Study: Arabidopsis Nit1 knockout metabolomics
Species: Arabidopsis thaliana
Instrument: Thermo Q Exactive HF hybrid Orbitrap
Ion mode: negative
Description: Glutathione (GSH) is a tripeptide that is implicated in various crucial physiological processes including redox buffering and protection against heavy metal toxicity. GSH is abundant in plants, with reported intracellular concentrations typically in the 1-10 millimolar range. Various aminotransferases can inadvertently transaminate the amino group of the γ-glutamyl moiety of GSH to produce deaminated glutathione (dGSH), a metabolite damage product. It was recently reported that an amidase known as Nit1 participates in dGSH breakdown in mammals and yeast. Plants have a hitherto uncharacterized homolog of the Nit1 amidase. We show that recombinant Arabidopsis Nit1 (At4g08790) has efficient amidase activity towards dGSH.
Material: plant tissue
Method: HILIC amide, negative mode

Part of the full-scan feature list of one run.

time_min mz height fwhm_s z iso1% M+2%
2.72 381.0460 2.7e5 7 - - -
2.73 62.3975 1.3e6 7 - - -
2.73 61.5808 1.1e6 3 - - -
2.73 286.8968 5.7e5 5 - - -
2.74 193.9101 2.9e5 5 - - -
2.79 265.9122 1.3e6 4 - - -
2.79 324.0575 6.1e5 4 - - -
2.79 182.0451 3.6e5 3 - - -
2.79 60.4745 2.8e5 5 - - -
2.79 444.0791 2.8e5 3 - - -
2.79 61.7245 6.7e5 3 - - -
2.79 62.2508 5.6e5 2 - - -
2.80 103.9190 1.2e6 7 - - -
2.81 116.9274 6.4e5 5 - - -
2.83 61.3971 1.9e6 7 - - -
2.84 62.5864 1.9e6 3 - - -
2.86 415.0820 8.4e5 6 - - -
2.86 442.0928 2.5e6 4 - - -
2.87 309.0401 6.1e5 6 - - -
2.87 283.0244 5.4e5 3 - - -
2.88 110.9746 6.5e5 4 - - -
2.88 60.4745 3.0e5 3 - - -
2.89 349.0865 8.4e5 3 - - -
2.90 385.1144 2.1e6 5 - - -
2.90 112.0273 1.1e6 5 - - -
2.90 345.0466 8.4e5 3 - - -
2.90 62.3875 2.9e5 3 - - -
2.91 408.0424 3.8e5 7 - - -
2.93 128.0342 2.9e6 34 - - -
2.94 386.1178 3.0e5 5 - - -
2.94 357.1559 1.9e6 3 - - -
2.94 112.0296 7.6e5 5 - - -
2.95 62.5874 2.2e6 12 - - -
2.95 582.1837 1.6e6 6 - - -
2.95 175.0240 1.2e6 8 - - -
2.98 245.0303 1.1e6 4 - - -
2.99 265.9121 1.0e6 3 - - -
2.99 115.9195 3.5e5 3 - - -
3.01 162.9129 3.4e5 5 - - -
3.05 403.0853 1.7e6 5 - - -
